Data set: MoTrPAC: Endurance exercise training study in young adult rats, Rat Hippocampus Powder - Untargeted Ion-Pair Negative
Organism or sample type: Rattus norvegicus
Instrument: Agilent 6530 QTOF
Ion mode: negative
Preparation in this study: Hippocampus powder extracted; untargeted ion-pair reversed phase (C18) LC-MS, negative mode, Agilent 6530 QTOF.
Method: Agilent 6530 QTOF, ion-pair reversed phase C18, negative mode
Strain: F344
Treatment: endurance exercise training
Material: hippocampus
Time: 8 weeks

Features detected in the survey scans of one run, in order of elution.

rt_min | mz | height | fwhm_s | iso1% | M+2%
0.14 | 634.934 | 9.5e2 | 8 | - | -
0.14 | 634.880 | 9.4e2 | 8 | - | -
0.26 | 540.967 | 1.4e3 | 6 | - | -
0.31 | 310.203 | 2.4e3 | 6 | - | -
0.33 | 59.015 | 2.2e3 | 16 | - | -
0.46 | 214.182 | 9.4e2 | 13 | - | -
0.51 | 618.918 | 9.2e2 | 43 | - | -
0.56 | 334.977 | 1.2e3 | 22 | - | -
0.56 | 716.923 | 1.1e3 | 10 | - | -
0.56 | 468.881 | 9.8e2 | 13 | - | -
0.58 | 658.940 | 1.2e3 | 45 | - | -
0.58 | 940.006 | 9.0e2 | 12 | - | -
0.61 | 614.921 | 1.2e3 | 22 | - | -
0.61 | 558.960 | 1.1e3 | 14 | - | -
0.63 | 698.942 | 1.1e3 | 8 | - | -
0.64 | 574.950 | 1.4e3 | 29 | - | -
0.64 | 634.929 | 9.5e2 | 20 | - | -
0.66 | 536.913 | 9.2e2 | 10 | - | -
0.68 | 632.896 | 9.6e2 | 12 | - | -
0.68 | 562.987 | 9.5e2 | 23 | - | -
0.69 | 492.951 | 9.6e2 | 12 | - | -
0.71 | 532.922 | 1.2e3 | 22 | - | -
0.71 | 528.899 | 1.0e3 | 9 | - | -
0.73 | 656.952 | 9.7e2 | 12 | - | -
0.76 | 534.918 | 1.4e3 | 31 | - | -
0.76 | 604.974 | 8.9e2 | 9 | - | -
0.78 | 574.956 | 1.2e3 | 18 | - | -
0.78 | 939.998 | 1.0e3 | 19 | - | -
0.83 | 616.951 | 1.6e3 | 5 | - | -
0.83 | 576.940 | 1.0e3 | 25 | - | -
0.86 | 510.935 | 1.1e3 | 45 | - | -
0.91 | 622.972 | 1.3e3 | 36 | - | -
0.91 | 534.914 | 9.6e2 | 5 | - | -
0.93 | 440.970 | 1.0e3 | 9 | - | -
0.96 | 116.929 | 2.2e3 | 5 | - | -
0.99 | 744.981 | 2.8e3 | 4 | - | -
1.01 | 738.951 | 2.9e3 | 7 | - | -
1.01 | 956.947 | 2.8e3 | 7 | - | -
1.01 | 1110.921 | 2.1e3 | 6 | - | -
1.08 | 496.990 | 2.8e3 | 6 | - | -
1.08 | 676.979 | 2.7e3 | 6 | - | -
1.09 | 397.005 | 3.7e3 | 5 | - | -
1.09 | 968.933 | 3.5e3 | 5 | - | -
1.09 | 283.048 | 3.4e3 | 4 | - | -
1.09 | 1148.925 | 3.0e3 | 10 | - | -
1.09 | 1147.431 | 1.7e3 | 9 | - | -
1.09 | 715.074 | 1.6e3 | 6 | - | -
1.11 | 1147.947 | 3.8e3 | 6 | - | -
1.11 | 1172.429 | 3.6e3 | 6 | - | -
1.11 | 536.960 | 3.6e3 | 9 | - | -
1.11 | 1195.925 | 3.4e3 | 10 | - | -
1.11 | 1074.439 | 3.2e3 | 5 | - | -
1.11 | 1082.424 | 3.1e3 | 5 | - | -
1.11 | 1097.952 | 3.1e3 | 8 | - | -
1.11 | 1124.858 | 3.1e3 | 5 | - | -
1.11 | 864.991 | 3.0e3 | 6 | - | -
1.11 | 1132.419 | 2.9e3 | 5 | - | -
1.11 | 1122.427 | 2.8e3 | 5 | - | -
1.11 | 1171.417 | 2.8e3 | 6 | - | -
1.11 | 1040.418 | 2.6e3 | 5 | - | -
1.11 | 1081.424 | 2.5e3 | 5 | - | -
1.11 | 1114.436 | 2.5e3 | 6 | - | -
1.11 | 1047.910 | 2.5e3 | 4 | - | -
1.11 | 1155.442 | 2.4e3 | 6 | - | -
1.11 | 1198.967 | 2.3e3 | 6 | - | -
1.11 | 1136.835 | 2.2e3 | 5 | - | -
1.11 | 487.034 | 2.1e3 | 5 | - | -
1.11 | 846.883 | 2.1e3 | 5 | - | -
1.11 | 783.065 | 2.0e3 | 6 | - | -
1.13 | 1123.421 | 4.1e3 | 6 | 94 | -
1.13 | 1064.940 | 3.9e3 | 10 | 103 | 79
1.13 | 1038.849 | 3.8e3 | 6 | - | -
1.13 | 1156.440 | 3.8e3 | 5 | 48 | -
1.13 | 942.865 | 3.8e3 | 6 | - | -
1.13 | 1009.027 | 3.8e3 | 6 | - | -
1.13 | 1015.951 | 3.7e3 | 6 | - | -
1.13 | 983.938 | 3.6e3 | 6 | - | -
1.13 | 1179.407 | 3.5e3 | 4 | 171 | -
1.13 | 1146.877 | 3.4e3 | 8 | - | -
1.13 | 998.915 | 3.3e3 | 4 | 73 | -
1.13 | 1146.947 | 3.3e3 | 5 | - | -
1.13 | 1089.410 | 3.3e3 | 4 | - | -
1.13 | 1026.007 | 3.1e3 | 6 | - | -
1.13 | 942.926 | 3.1e3 | 5 | - | -
1.13 | 1073.437 | 2.9e3 | 5 | - | -
1.13 | 982.936 | 2.8e3 | 6 | - | -
1.13 | 602.993 | 2.8e3 | 11 | - | -
1.13 | 950.914 | 2.6e3 | 6 | - | -
1.13 | 1024.443 | 2.6e3 | 4 | 99 | -
1.13 | 1107.445 | 2.6e3 | 5 | - | -
1.13 | 1138.404 | 2.6e3 | 4 | 97 | 83
1.13 | 934.940 | 2.6e3 | 6 | - | -
1.13 | 966.961 | 2.4e3 | 6 | 77 | -
1.13 | 650.916 | 2.4e3 | 6 | - | -
1.13 | 1165.430 | 2.4e3 | 5 | - | -
1.13 | 933.945 | 2.1e3 | 6 | - | -
1.13 | 241.007 | 2.1e3 | 7 | - | -
1.13 | 1066.445 | 2.0e3 | 5 | 151 | -
1.13 | 1017.452 | 1.9e3 | 5 | - | -
1.13 | 603.073 | 1.8e3 | 5 | - | -
1.13 | 944.868 | 1.8e3 | 5 | - | -
1.14 | 323.018 | 3.5e3 | 6 | - | -
1.14 | 1109.009 | 2.4e3 | 5 | - | -
1.14 | 799.033 | 2.1e3 | 5 | - | -
1.23 | 316.118 | 2.7e3 | 4 | - | -
1.23 | 544.081 | 2.3e3 | 3 | - | -
1.24 | 410.127 | 3.8e3 | 4 | - | -
1.24 | 659.268 | 3.7e3 | 4 | - | -
1.24 | 125.010 | 2.8e3 | 8 | - | -
1.24 | 278.982 | 2.6e3 | 4 | - | -
1.24 | 794.110 | 2.6e3 | 5 | - | -
1.24 | 778.137 | 1.9e3 | 5 | - | -
1.26 | 508.126 | 2.3e3 | 4 | - | -
1.26 | 537.006 | 2.2e3 | 6 | - | -
1.26 | 459.141 | 1.9e3 | 6 | - | -
1.27 | 993.308 | 1.1e3 | 5 | - | -
1.29 | 726.216 | 3.7e3 | 3 | - | -
1.29 | 466.124 | 2.9e3 | 9 | - | -
1.29 | 364.092 | 2.2e3 | 6 | - | -
1.29 | 727.231 | 1.6e3 | 3 | - | -
1.29 | 805.198 | 9.3e2 | 5 | - | -
1.31 | 601.202 | 3.7e3 | 5 | - | -
1.31 | 1030.393 | 3.6e3 | 4 | 59 | -
1.31 | 1163.467 | 2.1e3 | 3 | - | -
1.31 | 470.134 | 2.0e3 | 4 | - | -
1.31 | 863.342 | 1.4e3 | 4 | - | -
1.31 | 664.304 | 1.2e3 | 6 | - | -
1.31 | 533.146 | 8.9e2 | 5 | - | -
1.32 | 1041.492 | 3.9e3 | 5 | 75 | -
1.32 | 126.005 | 3.6e3 | 9 | - | -
1.32 | 1073.396 | 3.3e3 | 5 | 54 | 35
1.32 | 1173.065 | 2.0e3 | 3 | - | -
1.32 | 669.340 | 1.9e3 | 4 | - | -
1.32 | 1193.617 | 1.5e3 | 4 | - | -
1.32 | 738.325 | 1.2e3 | 4 | - | -
1.32 | 1057.422 | 1.1e3 | 5 | - | -
1.32 | 994.413 | 1.0e3 | 4 | - | -
1.32 | 487.178 | 1.0e3 | 5 | - | -
1.32 | 476.187 | 1.0e3 | 4 | - | -
1.32 | 795.283 | 9.5e2 | 4 | - | -
1.32 | 800.410 | 9.3e2 | 4 | - | -
1.32 | 628.175 | 9.3e2 | 8 | - | -
1.34 | 1079.449 | 2.3e3 | 5 | 64 | -
1.34 | 670.264 | 2.0e3 | 5 | - | -
1.34 | 276.131 | 1.9e3 | 4 | - | -
1.34 | 407.202 | 1.8e3 | 5 | - | -
1.34 | 634.234 | 1.7e3 | 4 | - | -
1.34 | 1063.475 | 9.7e2 | 4 | - | -
1.36 | 857.456 | 4.1e3 | 4 | - | -
1.36 | 1045.010 | 2.4e3 | 7 | 32 | -
1.36 | 452.137 | 2.3e3 | 5 | - | -
1.36 | 283.114 | 2.3e3 | 6 | - | -
1.36 | 664.213 | 1.7e3 | 5 | 44 | -
1.36 | 692.295 | 1.1e3 | 5 | - | -
1.36 | 539.198 | 1.1e3 | 4 | - | -
1.37 | 353.097 | 1.2e3 | 4 | - | -
1.39 | 307.074 | 3.6e3 | 3 | - | -
1.39 | 196.029 | 1.3e3 | 8 | - | -
1.41 | 448.093 | 3.4e3 | 4 | - | -
1.41 | 909.301 | 3.4e3 | 3 | - | -
1.41 | 454.145 | 2.9e3 | 4 | - | -
1.41 | 425.146 | 1.4e3 | 6 | - | -
1.42 | 835.158 | 4.0e3 | 4 | - | -
1.42 | 867.255 | 4.0e3 | 4 | - | -
1.42 | 1060.271 | 3.8e3 | 4 | 34 | -
1.42 | 422.050 | 3.6e3 | 5 | - | -
1.42 | 553.121 | 3.4e3 | 4 | - | -
1.42 | 1008.273 | 2.7e3 | 3 | - | -
1.42 | 1050.320 | 2.7e3 | 4 | - | -
1.42 | 716.120 | 1.7e3 | 4 | - | -
1.42 | 889.238 | 1.5e3 | 4 | 60 | -
1.42 | 774.139 | 1.4e3 | 5 | - | -
1.42 | 905.207 | 1.4e3 | 5 | - | -
1.42 | 961.296 | 1.3e3 | 6 | - | -
1.42 | 1102.315 | 1.3e3 | 4 | - | -
1.42 | 957.201 | 1.3e3 | 4 | - | -
1.42 | 1051.945 | 1.1e3 | 14 | - | -
1.42 | 820.279 | 1.0e3 | 4 | - | -
1.42 | 800.214 | 9.5e2 | 7 | - | -
1.44 | 1018.221 | 4.0e3 | 4 | - | -
1.44 | 1040.204 | 3.9e3 | 5 | - | -
1.44 | 758.166 | 3.2e3 | 5 | 16 | -
1.44 | 899.184 | 3.1e3 | 5 | - | -
1.44 | 694.138 | 2.9e3 | 4 | - | -
1.44 | 617.147 | 2.5e3 | 8 | - | -
1.44 | 998.156 | 2.5e3 | 5 | - | -
1.44 | 1159.242 | 2.3e3 | 5 | - | -
1.44 | 563.069 | 2.3e3 | 14 | - | -
1.44 | 982.995 | 1.8e3 | 37 | - | -
1.44 | 976.175 | 1.8e3 | 4 | - | -
1.44 | 1139.178 | 1.7e3 | 5 | 31 | -
1.44 | 857.140 | 1.7e3 | 5 | - | -
1.44 | 1197.195 | 1.7e3 | 6 | - | -
1.44 | 915.158 | 1.6e3 | 6 | - | -
1.44 | 1078.157 | 1.4e3 | 8 | - | -
1.44 | 873.111 | 1.3e3 | 4 | - | -
1.44 | 59.015 | 1.2e3 | 14 | - | -
1.44 | 1117.195 | 1.1e3 | 7 | - | -
1.44 | 611.147 | 9.9e2 | 12 | - | -
1.46 | 460.004 | 2.9e3 | 18 | - | -
